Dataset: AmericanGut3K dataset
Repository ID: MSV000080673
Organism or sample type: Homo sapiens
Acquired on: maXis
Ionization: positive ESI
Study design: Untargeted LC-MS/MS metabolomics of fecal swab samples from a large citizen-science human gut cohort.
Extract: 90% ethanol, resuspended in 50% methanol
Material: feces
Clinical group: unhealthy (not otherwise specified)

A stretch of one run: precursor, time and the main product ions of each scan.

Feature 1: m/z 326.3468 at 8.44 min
83.0880;86 98.1039;62 116.1039;83 171.0997;67 175.0680;67 184.2092;91 221.1320;102 284.2950;999 285.2952;196 324.3276;96

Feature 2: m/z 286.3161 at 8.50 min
83.0846;132 91.0541;30 97.1011;45 113.0625;39 154.1567;24 160.1231;48 164.1504;50 175.0112;26 211.0840;35 220.7669;32
264.2748;27 266.2961;64 267.2885;32 284.2956;999

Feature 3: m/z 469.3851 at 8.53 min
86.1039;33 89.0503;33 90.9732;41 149.1343;50 231.2092;39 240.1551;51 248.9684;51 384.8153;38 422.9156;43 464.7448;36
466.5363;317 467.3325;147 467.5398;115 469.3861;999

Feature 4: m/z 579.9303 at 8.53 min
81.0324;763 89.0606;354 101.0995;363 115.1112;645 175.1447;372 177.1648;354 207.1401;409 283.2617;418 311.2879;463 393.3427;363
560.4849;663 568.9215;363 577.4822;999 579.9232;454

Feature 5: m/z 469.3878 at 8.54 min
83.0849;38 115.0611;52 139.0713;43 151.1016;72 218.2151;60 227.1795;46 245.0305;45 466.4684;41 466.5364;315 467.2610;74
467.3315;276 467.3801;64 467.5385;257 469.3849;999

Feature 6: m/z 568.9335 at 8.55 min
87.0452;353 89.0618;411 105.0674;333 115.1126;999 117.0913;908 132.0909;333 173.1502;973 214.1537;836 231.1942;392 282.2749;490
310.3043;562 438.3335;326 565.5659;313 566.4142;607

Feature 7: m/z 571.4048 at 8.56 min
81.0308;619 99.0858;182 101.0958;157 115.1109;704 117.0905;281 173.1550;834 174.1545;176 185.1321;360 214.1546;209 233.1852;146
300.2888;129 427.3139;138 569.3383;135 569.4088;999

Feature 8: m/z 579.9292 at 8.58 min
115.1163;451 177.1256;487 193.1224;439 199.1060;439 214.1513;658 219.1710;463 233.1752;950 272.7008;475 311.2873;512 311.3024;585
395.4018;487 562.4645;426 571.4193;999 579.9258;573

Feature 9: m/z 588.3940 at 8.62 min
102.9391;105 117.0903;171 157.1232;103 227.2022;655 228.1998;235 255.2286;142 309.2798;117 319.1344;110 345.2336;103 585.4133;144
585.9009;122 586.0366;173 586.4455;127 588.3881;999

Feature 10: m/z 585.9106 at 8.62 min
133.0832;210 227.1972;999 228.2056;289 258.8971;131 261.2038;138 282.2253;128 310.7517;128 577.9125;131 582.3924;339 582.8738;299
582.9122;388 583.3280;187 583.4127;214 585.9116;194

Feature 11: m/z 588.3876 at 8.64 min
117.0897;80 153.0938;63 154.9846;67 178.1009;63 183.1755;138 199.1610;65 227.2017;776 228.2026;106 310.3119;67 369.2010;72
585.3909;118 585.9111;317 586.4149;262 588.3867;999

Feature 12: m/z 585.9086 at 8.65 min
87.0481;101 115.1150;101 175.1050;112 175.1332;130 181.1247;85 227.1998;999 228.2022;146 239.1656;103 255.2334;99 283.2675;92
582.3989;114 583.3839;177 583.9216;222 585.9070;322

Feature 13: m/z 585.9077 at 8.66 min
117.0801;151 130.0850;204 166.1207;141 199.1698;130 227.1984;999 228.2021;250 261.7085;148 304.1909;137 306.7119;148 396.8314;169
405.3926;176 465.3920;162 505.2726;148 583.8826;134

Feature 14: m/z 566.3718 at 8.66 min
85.1045;78 99.0894;93 115.1083;141 131.0711;74 153.1245;86 177.1135;72 186.1547;76 227.1996;434 282.2769;390 309.3195;74
310.3126;255 327.3316;74 487.3840;80 566.3750;999

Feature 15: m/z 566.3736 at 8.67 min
105.0703;40 109.1027;44 137.1310;45 157.9158;41 197.1148;40 227.1986;337 270.2797;38 282.2828;119 284.2828;39 310.3085;101
311.2902;48 417.3451;40 433.7575;44 566.3729;999

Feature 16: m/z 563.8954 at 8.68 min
117.0901;222 227.1987;999 228.2054;208 233.1737;227 282.2798;879 283.2623;291 310.3075;675 311.3106;185 515.3253;190 561.3214;624
561.3797;199 561.4885;296 562.3223;402 563.8922;611

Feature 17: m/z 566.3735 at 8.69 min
89.0610;49 199.1685;58 227.2014;575 228.2107;112 282.2832;188 299.3009;112 309.3231;92 310.3091;221 327.3311;57 442.2844;55
563.3517;65 563.8896;144 564.3784;138 566.3706;999

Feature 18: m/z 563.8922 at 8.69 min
138.1369;157 195.1329;185 222.1440;146 227.1998;999 228.2007;292 256.2351;132 282.2786;393 299.3147;230 309.3214;143 310.3079;644
515.3232;185 561.3282;456 562.3258;268 563.8956;282

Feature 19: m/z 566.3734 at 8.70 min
173.1595;45 199.1727;45 227.1999;176 228.2111;82 281.3010;53 283.2815;84 299.3070;54 310.3108;265 311.2914;104 432.9287;46
563.3734;63 563.9070;67 564.3851;63 566.3737;999

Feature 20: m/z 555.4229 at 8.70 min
81.0696;49 117.0680;39 124.0923;50 184.8980;50 222.0981;38 279.2318;43 297.2541;50 384.7445;47 534.8270;45 539.3958;39
539.4609;41 552.3798;51 553.3431;65 555.4265;999

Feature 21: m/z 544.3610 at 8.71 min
87.0454;148 118.0923;104 126.0801;81 186.1224;98 190.9007;87 199.1700;78 202.1707;131 227.2023;559 228.1987;140 273.1919;131
375.1764;81 384.1423;78 541.8630;145 544.3602;999

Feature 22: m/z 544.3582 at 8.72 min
115.1114;76 117.0943;150 155.0942;91 171.1446;88 183.1757;83 199.1636;103 227.1965;162 257.2998;91 263.1272;76 498.8462;71
526.4523;71 537.9678;93 541.3655;113 544.3638;999

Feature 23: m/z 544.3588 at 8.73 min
99.0818;125 115.0727;66 179.1779;101 209.0887;113 215.1447;73 227.1967;296 228.2094;132 297.2057;80 301.1519;73 498.3629;71
510.7763;106 541.3723;89 542.8416;71 544.3600;999

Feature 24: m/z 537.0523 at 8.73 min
97.0993;112 107.9663;129 108.0860;143 117.0928;248 166.9162;112 215.1406;136 227.1929;143 233.1749;126 237.9251;109 281.2928;255
282.2795;999 283.2837;187 299.3009;143 340.2856;122

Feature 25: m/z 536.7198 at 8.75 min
134.0896;117 186.1254;127 187.1228;131 227.2094;114 233.1677;134 240.8364;110 244.1694;231 281.2945;231 282.2803;999 299.3089;186
301.3111;134 354.2848;124 488.3273;124 533.3716;169

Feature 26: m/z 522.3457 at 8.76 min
99.0789;485 177.1192;414 183.1743;571 208.9086;999 219.1787;428 227.2018;742 228.2118;628 266.0157;399 300.2344;756 308.8312;385
354.2752;399 492.9967;514 507.4281;485 520.5861;642

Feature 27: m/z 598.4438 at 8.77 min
81.0301;136 87.0451;82 115.1121;263 116.1144;64 117.0905;268 173.1523;269 175.1339;158 185.1346;168 214.1585;107 233.1703;71
289.2336;64 301.2249;60 596.8817;57 598.4391;999

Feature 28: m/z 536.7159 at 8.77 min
175.1400;171 186.1229;98 188.1230;90 213.1377;134 233.1702;92 248.9914;90 281.2897;87 282.2786;999 283.2773;252 299.0619;112
300.3183;106 312.3108;104 484.8542;95 518.3816;87

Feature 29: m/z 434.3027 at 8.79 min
98.9838;999 109.0995;73 133.0860;90 151.0718;56 166.9890;63 177.1167;60 196.9752;68 197.0041;99 198.0137;60 198.9777;87
216.9991;121 229.0015;227 376.3579;77 434.2983;191

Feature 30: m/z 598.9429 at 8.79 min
87.0428;132 98.9767;68 101.0981;76 115.1117;307 117.0877;119 133.0833;63 173.1536;107 185.1360;107 231.1971;195 233.1802;84
403.6605;70 595.9105;68 596.3905;163 597.4320;999

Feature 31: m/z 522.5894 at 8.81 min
81.0246;583 137.1319;666 162.9077;721 187.1524;805 190.8991;860 225.0500;749 353.2777;999 370.2500;971 393.8586;860 461.3865;749
480.3318;610 495.0130;888 520.3770;610 520.5891;971

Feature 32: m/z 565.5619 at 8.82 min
95.0859;166 117.0924;92 257.1621;116 279.9592;92 282.2758;523 283.2818;244 299.2988;262 309.3267;101 310.3097;999 311.3146;300
327.3340;285 457.2840;92 562.3387;259 563.3793;193

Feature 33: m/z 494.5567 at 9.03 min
93.0717;119 98.9832;999 99.0810;82 176.1295;105 196.9947;105 221.0991;119 261.1624;126 267.1592;150 283.1672;95 312.7558;126
321.1739;88 433.3317;133 435.3716;292 478.2985;85

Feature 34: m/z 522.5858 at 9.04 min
139.1088;549 157.1177;649 168.9205;624 188.9015;999 208.9182;699 222.9626;599 270.1831;774 270.3099;749 296.2991;599 353.9622;624
369.2123;549 480.3317;549 520.1417;824 520.2648;575

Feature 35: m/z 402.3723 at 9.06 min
135.1155;127 150.0782;76 150.0959;316 151.1019;69 178.1304;96 190.8954;124 227.1930;100 332.0251;127 385.2033;55 385.2924;58
398.8547;72 399.2059;72 402.3677;999

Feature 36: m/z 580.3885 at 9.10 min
117.0903;180 215.1395;135 255.2342;148 273.1904;129 282.2072;148 282.2792;155 296.2555;229 299.3068;155 310.3193;158 324.2920;174
395.0694;139 561.4808;126 577.9439;145 580.3906;999

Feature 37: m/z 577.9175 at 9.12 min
87.0426;333 117.0930;999 157.1101;240 175.1296;641 186.1249;401 215.1489;397 227.2032;798 233.1760;240 244.1686;269 255.2321;245
283.2753;269 295.2248;240 559.4879;255 575.3725;279

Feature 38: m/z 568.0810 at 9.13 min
117.0890;69 175.1333;63 281.2937;152 282.2778;999 283.2813;258 284.2880;47 299.3057;210 309.3257;221 310.3109;835 311.3128;195
327.3389;235 565.3226;49 565.5660;705 566.5737;443

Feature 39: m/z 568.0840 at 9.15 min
117.0939;37 175.1325;51 281.2939;118 282.2799;837 283.2798;223 299.3055;331 300.3072;82 309.3221;160 310.3091;999 311.3181;189
327.3320;183 328.3350;49 565.5632;764 566.5680;421

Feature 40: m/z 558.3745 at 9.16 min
87.0456;251 117.0933;241 124.0837;395 125.0728;184 137.0462;292 235.1267;195 251.1822;215 261.1662;225 417.8425;190 504.3443;220
555.4526;272 556.3828;374 556.8419;184 558.3749;999

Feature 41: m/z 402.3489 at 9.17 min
85.0984;59 103.0511;38 109.0653;46 137.0573;164 138.0682;111 162.9094;36 177.0887;104 178.0828;36 191.1066;50 283.2680;45
362.9660;39 383.3666;39 400.3570;48 402.3497;999

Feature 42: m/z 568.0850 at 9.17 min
117.0905;61 175.1317;52 281.2970;245 282.2793;729 283.2813;185 284.2835;51 299.3025;158 309.3293;212 310.3109;999 311.3144;293
327.3351;197 565.3359;48 565.5679;780 566.5707;317

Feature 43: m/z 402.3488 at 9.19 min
121.0617;102 123.0401;78 136.0517;201 137.0612;542 138.0679;130 177.0945;232 184.0765;102 205.1284;89 206.1313;102 242.8620;147
275.2678;72 354.2341;177 356.0986;143 402.3492;999

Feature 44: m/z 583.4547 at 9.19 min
81.0291;172 95.0884;217 117.0893;321 175.1331;396 186.1254;159 215.1388;156 216.1610;133 291.2183;156 312.2446;133 331.2223;136
545.3676;149 580.3873;133 581.4503;652 583.4530;999

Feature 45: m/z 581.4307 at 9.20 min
81.0329;84 97.1024;61 117.0933;237 175.1313;60 181.8270;73 186.1265;95 215.1480;106 244.1671;77 273.1893;72 282.2813;92
302.2121;84 367.3560;99 496.3423;66 581.4368;999

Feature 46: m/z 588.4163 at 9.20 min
81.0321;337 87.0420;326 101.0594;359 107.9595;314 117.0911;730 186.1227;999 188.0896;381 206.1431;381 291.2197;875 318.2808;393
380.2659;426 532.4728;426 564.3792;337 586.4024;977

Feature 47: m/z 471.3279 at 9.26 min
87.0422;78 127.0742;102 181.0842;81 193.1110;63 239.2231;65 311.6633;99 415.3719;97 438.2521;71 441.3568;60 464.8670;73
468.2721;92 468.5738;78 469.1547;102 471.3269;999

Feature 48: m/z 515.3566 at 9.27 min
95.0832;96 139.9383;73 151.0905;82 176.9663;76 190.9073;124 191.1072;98 253.0435;73 271.1094;90 283.2678;82 290.7587;82
290.8426;96 308.8578;76 513.4050;203 515.3531;999

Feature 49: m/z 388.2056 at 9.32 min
87.0428;309 98.9813;436 217.0894;581 219.0640;835 284.1300;490 339.1165;291 341.1928;508 342.1963;363 381.2531;291 386.2626;999
386.3394;309

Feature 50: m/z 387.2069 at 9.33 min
134.8764;607 147.0642;446 179.1063;481 283.1502;624 340.3136;392 341.1963;981 343.1382;714 360.2480;464 371.2095;339 385.2553;999
385.2938;821 385.3659;392

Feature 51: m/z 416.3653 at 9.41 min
80.9484;97 149.0941;46 150.0661;51 151.0757;695 152.0762;72 177.0947;77 190.9009;77 191.1065;172 205.1203;73 315.9633;58
414.2191;50 414.3138;73 414.4139;46 416.3620;999

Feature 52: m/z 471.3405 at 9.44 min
106.0085;780 194.9416;999 251.1718;593 261.8350;874 324.2372;624 338.2852;812 413.1616;687 424.3415;968 431.3524;624 452.1131;718
465.2206;593 468.3737;624 468.5503;780 469.4670;656

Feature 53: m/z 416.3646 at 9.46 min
80.9485;142 107.0510;90 135.0813;121 150.0667;158 151.0743;897 152.0802;118 166.0900;87 180.9657;99 189.2344;108 191.1098;164
205.1234;90 357.3051;80 360.1793;124 416.3609;999

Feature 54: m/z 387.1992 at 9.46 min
123.0789;58 147.1166;58 149.1261;58 162.1079;58 283.1563;76 284.7031;52 338.2359;94 339.3426;52 341.1877;76 342.1995;47
382.0938;63 385.2536;157 385.3455;81 387.1975;999

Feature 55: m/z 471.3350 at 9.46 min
98.9855;51 115.0723;46 188.9597;60 225.1467;74 233.1484;68 353.2646;60 425.2820;68 433.2587;51 468.5482;188 469.3295;86
469.5129;46 471.3297;999

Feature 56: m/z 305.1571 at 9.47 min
80.9483;65 113.0434;72 118.9715;50 199.1714;52 229.0279;45 303.1618;120 305.1586;999

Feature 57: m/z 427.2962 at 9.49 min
117.0890;685 146.1030;799 165.0580;685 165.0946;771 177.0924;828 256.2817;999 290.2692;714 336.3288;828 425.2719;599 425.3370;486

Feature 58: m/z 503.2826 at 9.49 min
209.1041;103 247.2069;59 267.1806;59 401.2418;67 411.2742;50 457.2815;285 484.3509;61 500.3418;47 500.7478;56 501.2791;117
501.3389;273 501.4299;50 501.4762;70 503.2865;999

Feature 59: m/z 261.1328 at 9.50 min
95.0843;60 147.0842;63 189.0756;95 220.8611;71 231.0340;88 261.1295;999

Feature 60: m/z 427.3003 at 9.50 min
81.0704;65 98.0485;62 131.0832;60 207.1035;65 290.2267;52 336.3214;47 371.1472;65 379.3108;47 384.0499;96 409.3427;52
411.1840;57 424.4111;88 427.3047;999

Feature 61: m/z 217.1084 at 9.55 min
80.9483;63 154.0611;77 174.9569;77 217.1045;999

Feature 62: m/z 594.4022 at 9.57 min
223.0662;103 276.8460;122 283.2617;116 310.3089;157 337.3615;122 345.2288;125 523.2936;100 550.1565;109 555.4424;96 591.3636;180
592.3484;132 592.4474;177 592.5273;440 594.4069;999

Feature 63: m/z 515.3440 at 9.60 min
157.1188;339 178.9029;471 178.9575;471 190.8887;848 222.2240;716 262.8239;433 350.1900;829 469.3399;414 470.3015;414 489.7971;509
512.4189;433 512.4946;509 513.3389;528 513.3806;999

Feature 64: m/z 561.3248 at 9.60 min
90.9767;42 190.9033;43 208.9156;45 282.2794;160 299.3080;76 310.3102;70 327.3295;92 515.3223;81 516.3300;43 558.5762;45
559.3838;715 559.4727;74 559.5096;108 561.3254;999

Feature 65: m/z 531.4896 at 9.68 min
185.1516;59 192.0734;68 192.9020;82 193.0580;68 193.0688;87 291.2188;52 339.2783;66 377.9706;89 443.3140;89 528.4088;52
528.9771;55 529.3447;66 529.8673;55 531.4844;999

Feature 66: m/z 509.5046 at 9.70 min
157.0832;98 187.9273;104 226.2170;123 253.2597;107 254.2478;999 255.2405;151 281.2942;173 282.2806;870 283.2800;132 299.3047;104
310.3091;142 330.9332;113 507.5273;110 509.5093;798

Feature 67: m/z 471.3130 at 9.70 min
90.9733;400 98.9838;492 119.0928;523 177.1096;553 296.0574;431 299.1929;538 430.9987;431 451.3621;538 453.0871;292 468.3562;461
469.3178;999

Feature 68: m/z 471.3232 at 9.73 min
151.1100;72 165.0053;54 165.0926;66 283.1440;79 312.2477;57 317.2818;57 347.1599;54 423.3384;61 426.9924;70 461.2713;106
468.3700;68 469.3144;72 469.3821;131 471.3269;999

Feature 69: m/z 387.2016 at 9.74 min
101.0574;40 178.1197;49 184.8884;36 220.2492;26 240.2659;26 283.1480;109 284.1606;53 284.8156;36 341.1958;102 371.2180;30
385.2578;362 385.3359;59 387.1982;999

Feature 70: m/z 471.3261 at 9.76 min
177.1063;60 199.0937;101 230.2486;63 241.1521;82 310.1342;120 385.1415;85 427.2505;63 433.0081;82 451.1523;110 451.4471;63
468.2556;88 469.3097;139 469.3444;154 471.3258;999

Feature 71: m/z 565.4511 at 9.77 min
83.0840;258 177.0412;298 186.1174;245 281.2951;390 282.2770;860 299.3163;245 310.3099;867 311.3097;317 559.9173;265 562.3256;410
562.3618;231 563.3339;999 563.3746;298 563.5156;231

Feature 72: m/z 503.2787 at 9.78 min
168.0740;55 175.1176;53 354.0770;73 382.3931;58 405.3680;48 457.2906;58 458.2791;53 461.4785;50 497.2432;50 500.3193;108
500.4708;48 501.2870;45 501.3406;83 503.2860;999

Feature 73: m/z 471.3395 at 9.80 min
83.0868;557 133.0815;360 144.0779;508 172.1411;426 228.9873;393 305.2840;262 306.9716;442 424.3335;393 430.8628;377 468.5452;639
469.3352;999 469.5367;344

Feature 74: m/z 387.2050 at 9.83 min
80.9457;268 207.1393;309 216.9145;319 283.1718;185 341.1920;824 385.2128;309 385.2520;844 385.2889;999

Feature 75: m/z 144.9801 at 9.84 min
103.9562;25 118.9788;25 121.9652;999 131.9628;104 144.9814;216

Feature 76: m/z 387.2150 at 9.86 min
174.0176;112 190.9578;118 283.1467;130 318.9924;177 322.3121;130 339.3513;130 341.1759;355 342.1995;124 360.2296;112 384.6586;148
385.2561;999 385.2888;236 385.3775;124

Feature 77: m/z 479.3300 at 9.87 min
82.9456;422 98.9829;999 124.9350;257 190.8985;247 297.0780;227 311.3002;247 406.8943;237 414.9714;350 435.3514;227 436.3683;196
437.0110;340 465.2316;206 477.0065;165 477.3284;268

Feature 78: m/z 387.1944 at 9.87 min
120.9631;37 132.9900;43 157.1164;50 221.0414;41 252.0930;39 341.1298;37 341.1874;91 371.2186;41 383.3632;33 385.1748;35
385.2016;41 385.2554;320 387.1969;999

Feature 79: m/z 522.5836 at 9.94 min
151.0951;720 200.0578;627 239.0903;650 243.1601;743 253.1196;790 256.9012;697 264.2092;674 270.3143;627 282.2818;674 330.8460;627
431.9060;767 479.3082;906 506.5414;999 520.3082;720

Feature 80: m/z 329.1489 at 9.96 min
207.1234;659 213.8807;454 230.8965;795 231.1207;522 237.8960;477 245.8819;659 256.1135;590 263.9067;885 283.1149;863 283.1470;999
324.8531;477 327.2177;976 327.3907;817

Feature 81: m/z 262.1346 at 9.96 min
136.0864;354 181.9027;228 203.1753;266 209.9064;278 222.9644;278 233.8950;316 262.1370;999

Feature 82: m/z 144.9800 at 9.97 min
116.9719;39 121.9653;999 123.9639;82 131.9613;139 144.9805;293

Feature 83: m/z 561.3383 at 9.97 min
158.9513;76 190.9044;74 193.1192;59 310.3163;72 385.2751;56 395.1772;59 515.3107;117 516.3027;83 518.4407;59 555.9556;67
559.1295;96 559.3832;999 559.4545;159 559.5165;345

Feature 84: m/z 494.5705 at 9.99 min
109.1020;50 111.1103;53 175.1546;57 251.2404;68 263.8655;65 287.2686;52 307.8030;55 424.0889;107 433.4505;47 437.2108;78
455.3492;49 487.8085;50 492.2729;57 494.5652;999

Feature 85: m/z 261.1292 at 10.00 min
137.0846;74 189.0947;86 205.1968;74 220.8680;59 238.8767;51 261.1283;999

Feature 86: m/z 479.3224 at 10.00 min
82.9451;77 85.1026;91 98.9841;133 124.9381;252 142.9310;83 190.9046;83 227.1997;80 247.9048;97 250.1247;80 311.1171;97
311.1415;105 408.2341;119 436.9286;136 479.3232;999

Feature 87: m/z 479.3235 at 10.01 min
98.9855;166 99.9825;45 140.0493;44 140.9028;38 177.1134;41 267.1516;38 285.1922;51 310.9452;69 313.0965;44 330.2370;45
381.3324;42 419.0061;54 436.3294;41 479.3240;999

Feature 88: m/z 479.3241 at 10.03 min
87.0424;65 98.9850;184 124.9372;56 132.0748;59 155.0092;52 208.9141;82 255.0516;54 255.0903;56 267.1678;54 311.1373;143
347.1540;67 376.6949;65 465.3682;61 479.3242;999

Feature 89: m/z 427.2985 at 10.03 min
80.9481;65 90.0661;55 90.9753;72 95.0860;52 171.1345;52 190.8954;55 223.1943;70 351.3029;52 380.8875;52 383.2353;74
424.4502;124 425.2915;61 425.4561;166 427.3009;999

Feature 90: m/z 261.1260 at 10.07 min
115.9617;500 162.8998;999 163.0970;952 189.0900;452 196.9737;642 217.0049;547 231.0368;452 243.8841;999 251.8906;380 259.1132;428

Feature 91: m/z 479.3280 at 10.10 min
85.1011;37 89.0567;59 98.9854;165 124.9380;87 222.9799;50 227.1923;39 267.7855;96 307.1801;41 315.2218;54 338.2249;54
401.0044;50 431.3467;65 437.2243;52 479.3277;999
